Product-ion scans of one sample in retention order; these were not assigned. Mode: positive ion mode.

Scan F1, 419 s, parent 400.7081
{239.241, 148}
{249.962, 339}
{264.123, 321}
{280.959, 173}
{283.268, 278}
{311.294, 1000}
{312.296, 469}
{313.292, 167}
{332.943, 204}
{335.888, 247}
{339.262, 389}
{358.881, 204}
{361.207, 228}
{362.054, 210}
{365.233, 284}
{381.163, 296}
{385.314, 136}
{399.128, 228}

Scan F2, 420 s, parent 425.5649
{153.090, 782}
{153.132, 1000}
{218.121, 600}
{253.019, 909}
{325.329, 673}
{325.971, 745}
{340.108, 800}
{341.111, 582}
{358.004, 909}
{358.851, 527}
{360.311, 473}
{365.134, 491}
{365.203, 964}
{368.315, 818}
{415.123, 582}
{420.299, 782}
{423.258, 546}
{423.867, 618}

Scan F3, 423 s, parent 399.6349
{111.115, 938}
{129.035, 979}
{153.090, 604}
{202.889, 813}
{258.821, 771}
{264.824, 979}
{264.960, 708}
{269.148, 1000}
{289.283, 792}
{305.117, 625}
{311.294, 855}
{312.314, 875}
{332.944, 750}
{339.254, 750}
{364.184, 979}
{381.232, 771}
{397.229, 750}
{397.291, 792}

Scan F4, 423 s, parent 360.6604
{119.081, 551}
{168.174, 487}
{181.088, 628}
{204.166, 423}
{226.953, 474}
{256.133, 359}
{268.303, 1000}
{270.854, 564}
{283.258, 295}
{291.188, 500}
{293.041, 346}
{301.209, 333}
{303.063, 180}
{319.229, 513}
{321.854, 692}
{331.863, 410}
{339.737, 398}

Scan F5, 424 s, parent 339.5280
{98.026, 900}
{122.105, 820}
{135.003, 1000}
{202.903, 380}
{251.736, 580}
{261.893, 160}
{271.152, 540}
{334.285, 640}
{337.110, 680}
{337.227, 840}

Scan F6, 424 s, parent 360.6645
{119.083, 922}
{135.000, 745}
{213.210, 863}
{223.112, 628}
{226.944, 883}
{230.077, 824}
{250.104, 510}
{268.290, 373}
{278.212, 589}
{295.081, 530}
{311.299, 745}
{312.303, 824}
{313.208, 843}
{319.897, 608}
{320.912, 314}
{333.137, 1000}
{359.137, 961}

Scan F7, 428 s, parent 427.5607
{142.097, 458}
{142.931, 661}
{153.085, 695}
{176.970, 678}
{189.044, 848}
{246.927, 627}
{267.899, 525}
{292.977, 1000}
{311.295, 746}
{315.002, 729}
{318.064, 508}
{323.226, 695}
{347.260, 559}
{369.152, 644}
{382.193, 780}
{397.369, 576}
{425.291, 983}
{425.363, 559}

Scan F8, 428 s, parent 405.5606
{111.054, 402}
{197.918, 304}
{203.993, 343}
{302.250, 49}
{317.170, 422}
{325.267, 1000}
{326.273, 304}
{328.974, 343}
{340.868, 343}
{344.980, 569}
{365.127, 363}
{369.309, 382}
{378.340, 323}
{387.285, 333}
{398.782, 225}
{403.392, 274}
{403.755, 480}
{403.879, 157}

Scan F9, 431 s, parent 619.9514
{166.087, 470}
{177.111, 513}
{287.176, 496}
{311.286, 1000}
{331.331, 590}
{477.268, 445}
{571.357, 650}
{571.832, 539}
{582.341, 436}
{582.606, 590}
{583.067, 436}
{586.328, 504}
{587.225, 470}
{589.357, 462}
{604.361, 419}
{604.620, 479}
{604.772, 590}
{604.873, 479}

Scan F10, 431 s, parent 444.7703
{155.063, 262}
{181.019, 212}
{194.142, 219}
{203.088, 250}
{212.981, 244}
{220.009, 225}
{247.205, 281}
{259.940, 231}
{285.201, 306}
{299.844, 219}
{309.249, 312}
{311.292, 1000}
{331.175, 238}
{349.016, 281}
{372.232, 238}
{425.335, 238}
{429.160, 300}
{439.258, 219}

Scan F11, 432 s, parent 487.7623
{102.067, 893}
{123.116, 822}
{202.094, 625}
{209.122, 822}
{218.959, 572}
{240.239, 607}
{260.151, 982}
{267.138, 1000}
{297.153, 750}
{309.924, 679}
{367.396, 679}
{384.323, 661}
{407.293, 750}
{415.123, 607}
{444.003, 964}
{449.804, 1000}
{485.237, 661}
{485.287, 982}

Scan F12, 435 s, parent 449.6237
{156.895, 339}
{174.042, 224}
{198.089, 264}
{278.810, 230}
{285.342, 299}
{311.299, 264}
{324.225, 305}
{355.926, 218}
{369.297, 1000}
{369.818, 190}
{370.303, 586}
{370.883, 190}
{390.959, 299}
{395.682, 253}
{409.344, 195}
{409.980, 195}
{417.751, 305}
{447.277, 236}

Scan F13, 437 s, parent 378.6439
{95.005, 782}
{177.050, 695}
{177.203, 304}
{211.060, 1000}
{218.930, 934}
{229.152, 282}
{238.294, 847}
{295.270, 891}
{321.248, 565}
{330.947, 891}
{337.183, 565}
{346.245, 413}
{376.223, 739}
{376.296, 543}

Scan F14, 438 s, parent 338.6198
{112.120, 398}
{121.104, 479}
{135.005, 296}
{135.119, 479}
{153.127, 388}
{164.128, 296}
{170.156, 347}
{191.178, 408}
{239.235, 377}
{240.230, 521}
{268.261, 357}
{270.976, 357}
{303.304, 1000}
{304.297, 377}
{321.310, 684}
{322.312, 408}
{323.666, 82}
{337.103, 837}

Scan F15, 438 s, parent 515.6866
{133.089, 369}
{142.939, 1000}
{199.124, 319}
{238.946, 312}
{239.146, 270}
{270.900, 411}
{285.268, 298}
{347.171, 383}
{357.236, 262}
{380.945, 291}
{391.269, 270}
{411.305, 270}
{435.390, 404}
{456.281, 270}
{459.295, 277}
{503.211, 326}
{513.352, 312}
{513.437, 284}

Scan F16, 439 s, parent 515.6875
{142.943, 653}
{145.013, 653}
{191.184, 722}
{227.127, 528}
{227.973, 625}
{329.190, 584}
{367.281, 611}
{376.972, 597}
{411.309, 542}
{417.978, 764}
{421.879, 695}
{427.204, 764}
{435.369, 695}
{472.214, 639}
{474.815, 584}
{513.365, 584}
{513.626, 1000}
{513.712, 528}

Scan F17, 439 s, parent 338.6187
{97.101, 887}
{123.118, 726}
{123.158, 742}
{139.151, 742}
{167.185, 710}
{196.215, 903}
{209.194, 726}
{224.192, 662}
{234.248, 645}
{235.960, 968}
{240.227, 694}
{247.240, 645}
{261.253, 565}
{275.177, 823}
{295.071, 662}
{303.299, 565}
{317.185, 710}
{321.313, 1000}

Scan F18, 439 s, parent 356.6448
{135.118, 115}
{191.173, 79}
{198.190, 71}
{212.200, 74}
{219.207, 110}
{220.939, 82}
{226.213, 76}
{254.248, 88}
{296.299, 77}
{300.795, 79}
{303.299, 69}
{331.301, 69}
{338.341, 1000}
{338.715, 69}
{339.341, 147}
{340.344, 74}
{354.267, 101}
{354.319, 85}

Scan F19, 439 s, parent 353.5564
{91.056, 142}
{103.077, 173}
{121.100, 155}
{135.077, 196}
{207.211, 151}
{242.901, 242}
{244.227, 155}
{296.282, 169}
{302.845, 173}
{303.304, 192}
{313.292, 320}
{321.326, 196}
{331.299, 384}
{332.303, 384}
{338.229, 169}
{338.338, 1000}
{342.792, 132}
{351.245, 155}

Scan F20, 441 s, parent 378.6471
{114.960, 740}
{178.934, 840}
{182.053, 840}
{221.019, 660}
{253.162, 1000}
{289.260, 760}
{293.166, 800}
{295.122, 620}
{296.262, 300}
{306.140, 920}
{309.172, 600}
{319.261, 920}
{331.835, 560}
{334.136, 620}
{361.173, 860}
{376.207, 660}

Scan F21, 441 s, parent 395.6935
{95.084, 695}
{117.075, 695}
{137.059, 695}
{147.118, 1000}
{149.026, 712}
{169.014, 593}
{190.000, 712}
{224.070, 627}
{240.101, 763}
{247.280, 746}
{256.219, 864}
{262.918, 610}
{265.016, 746}
{329.321, 796}
{372.197, 763}
{379.289, 678}
{381.353, 593}
{393.220, 695}

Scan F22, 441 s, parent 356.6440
{198.190, 125}
{212.197, 151}
{235.129, 159}
{241.233, 167}
{241.941, 133}
{249.255, 144}
{268.277, 170}
{285.274, 129}
{296.293, 186}
{303.316, 163}
{321.314, 261}
{323.695, 136}
{329.303, 151}
{338.341, 1000}
{338.383, 133}
{339.348, 348}
{354.324, 163}
{355.130, 148}

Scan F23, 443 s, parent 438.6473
{199.017, 569}
{245.220, 514}
{247.127, 583}
{273.145, 680}
{296.211, 625}
{301.182, 764}
{305.256, 541}
{312.733, 861}
{346.778, 541}
{366.185, 486}
{372.900, 541}
{399.263, 500}
{400.337, 611}
{406.202, 500}
{418.340, 500}
{419.337, 1000}
{435.825, 903}
{436.727, 611}

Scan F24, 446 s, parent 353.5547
{98.075, 490}
{107.082, 441}
{155.120, 461}
{161.147, 382}
{162.125, 451}
{199.028, 490}
{223.841, 421}
{287.192, 706}
{291.857, 372}
{303.365, 441}
{313.295, 1000}
{314.307, 382}
{319.894, 372}
{332.300, 441}
{336.252, 372}
{338.355, 627}
{351.290, 412}
{351.331, 431}

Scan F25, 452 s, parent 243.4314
{89.949, 708}
{97.103, 557}
{115.077, 493}
{135.118, 772}
{157.119, 493}
{173.153, 544}
{183.088, 544}
{189.129, 531}
{241.167, 1000}

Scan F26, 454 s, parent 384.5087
{272.064, 863}
{273.052, 98}
{290.883, 745}
{291.844, 98}
{301.143, 686}
{338.342, 883}
{341.324, 647}
{344.263, 706}
{345.201, 412}
{347.022, 608}
{365.777, 549}
{368.389, 627}
{377.694, 549}
{379.134, 392}
{382.301, 627}
{382.803, 1000}

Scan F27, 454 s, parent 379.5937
{135.000, 534}
{248.894, 534}
{251.096, 1000}
{274.280, 379}
{309.193, 569}
{316.094, 672}
{345.197, 310}
{353.082, 775}
{355.227, 603}
{377.168, 552}
{377.223, 758}
{377.296, 620}

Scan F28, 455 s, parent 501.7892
{226.946, 1000}
{228.872, 621}
{271.142, 811}
{283.261, 776}
{283.891, 879}
{286.216, 742}
{292.871, 638}
{327.183, 845}
{330.299, 707}
{331.262, 655}
{365.294, 828}
{367.178, 724}
{429.291, 638}
{437.179, 621}
{447.804, 949}
{456.336, 707}
{498.975, 828}
{499.446, 828}

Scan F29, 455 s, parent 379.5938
{97.099, 1000}
{193.158, 551}
{263.951, 878}
{265.090, 878}
{266.154, 694}
{287.206, 551}
{294.012, 776}
{303.098, 857}
{321.130, 980}
{331.182, 714}
{371.430, 694}
{377.315, 1000}

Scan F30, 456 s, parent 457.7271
{205.188, 525}
{221.117, 545}
{239.241, 396}
{268.975, 376}
{301.137, 515}
{313.271, 396}
{315.002, 347}
{325.336, 485}
{331.284, 465}
{338.006, 357}
{388.210, 366}
{397.182, 347}
{400.372, 366}
{441.324, 327}
{442.332, 347}
{451.894, 386}
{455.181, 386}
{455.336, 1000}

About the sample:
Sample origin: Homo sapiens
MS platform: maXis
Clinical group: healthy
Extract: ethanol-water (1:1)
Material: skin swab
Method: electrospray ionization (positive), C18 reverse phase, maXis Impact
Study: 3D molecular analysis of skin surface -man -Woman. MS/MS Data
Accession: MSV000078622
